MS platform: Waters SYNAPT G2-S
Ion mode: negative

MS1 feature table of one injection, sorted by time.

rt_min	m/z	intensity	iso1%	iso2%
10.01	758.751	1.8e2	-	-
10.07	568.821	6.6e2	-	-
10.07	652.778	5.8e2	-	-
10.07	280.897	5.6e2	-	-
10.07	766.761	3.5e2	-	-
10.07	824.720	2.1e2	-	-
10.15	383.188	9.0e2	-	-
10.15	500.835	4.6e2	-	-
10.15	353.163	3.5e2	-	-
10.15	490.809	3.0e2	-	-
10.15	616.758	1.9e2	-	-
10.21	830.746	4.5e2	-	-
10.21	746.793	3.5e2	-	-
10.21	706.803	2.9e2	-	-
10.29	333.134	1.4e3	-	-
10.29	365.139	8.8e2	30	-
10.29	730.725	4.4e2	-	-
10.29	101.941	2.9e2	-	-
10.29	137.891	2.7e2	-	-
10.29	546.837	2.6e2	-	-
10.29	309.152	2.3e2	-	-
10.29	294.182	2.1e2	-	-
10.34	145.923	6.4e2	-	-
10.34	312.835	5.8e2	-	-
10.34	804.736	4.8e2	-	-
10.34	570.825	4.1e2	-	-
10.34	142.996	2.9e2	-	-
10.34	825.808	2.9e2	-	-
10.34	401.910	2.9e2	-	-
10.34	662.745	2.6e2	-	-
10.34	600.768	2.6e2	-	-
10.34	448.823	2.1e2	-	-
10.42	183.012	4.3e2	-	-
10.42	584.794	4.2e2	-	-
10.42	295.158	3.4e2	-	-
10.42	848.717	3.2e2	-	-
10.42	750.789	1.6e2	-	-
10.48	128.928	1.3e3	-	-
10.48	101.934	9.7e2	-	-
10.48	129.975	5.1e2	-	-
10.48	808.832	4.8e2	-	-
10.48	328.810	4.6e2	-	-
10.48	236.961	3.1e2	-	-
10.48	184.864	2.9e2	-	-
10.48	172.958	2.7e2	-	-
10.48	674.857	2.6e2	-	-
10.48	820.695	2.5e2	-	-
10.48	256.902	2.2e2	-	-
10.54	788.762	8.9e2	-	-
10.54	762.761	6.2e2	-	-
10.54	205.937	5.8e2	-	-
10.54	348.883	5.2e2	-	-
10.54	198.864	3.2e2	-	-
10.54	151.013	2.6e2	-	-
10.54	654.787	2.5e2	-	-
10.54	485.869	2.5e2	-	-
10.54	780.740	1.9e2	-	-
10.62	212.911	8.0e2	-	-
10.62	364.860	3.6e2	-	-
10.62	453.925	2.8e2	-	-
10.62	296.874	2.0e2	-	-
10.62	166.982	1.7e2	-	-
10.67	810.683	2.0e2	-	-
10.67	816.694	2.0e2	-	-
10.67	225.956	1.8e2	-	-
10.75	612.811	3.7e2	-	-
10.75	324.889	3.5e2	-	-
10.75	553.862	2.7e2	-	-
10.75	167.033	2.7e2	-	-
10.75	296.890	2.2e2	-	-
10.75	181.072	1.7e2	-	-
10.75	792.772	1.4e2	-	-
10.89	334.919	4.1e2	-	-
10.89	129.929	1.9e2	-	-
10.89	309.151	1.9e2	-	-
10.89	306.826	1.9e2	-	-
10.89	224.999	1.6e2	-	-
10.89	569.841	1.3e2	-	-
10.95	406.853	3.6e2	-	-
10.95	528.855	3.0e2	-	-
10.95	637.823	2.6e2	-	-
10.95	168.991	1.9e2	-	-
10.95	521.912	1.7e2	-	-
11.01	141.924	5.0e2	-	-
11.01	145.924	4.7e2	-	-
11.01	728.721	2.7e2	-	-
11.01	408.849	1.8e2	-	-
11.08	584.807	5.2e2	-	-
11.08	237.945	4.5e2	-	-
11.08	789.767	4.3e2	-	-
11.08	246.038	3.5e2	-	-
11.08	724.777	2.1e2	-	-
11.08	180.924	1.8e2	-	-
11.14	249.964	5.3e2	-	-
11.14	668.766	4.0e2	-	-
11.14	662.833	3.0e2	-	-
11.14	848.727	2.9e2	-	-
11.14	714.755	2.1e2	-	-
11.14	782.744	2.0e2	-	-
11.14	311.204	1.7e2	-	-
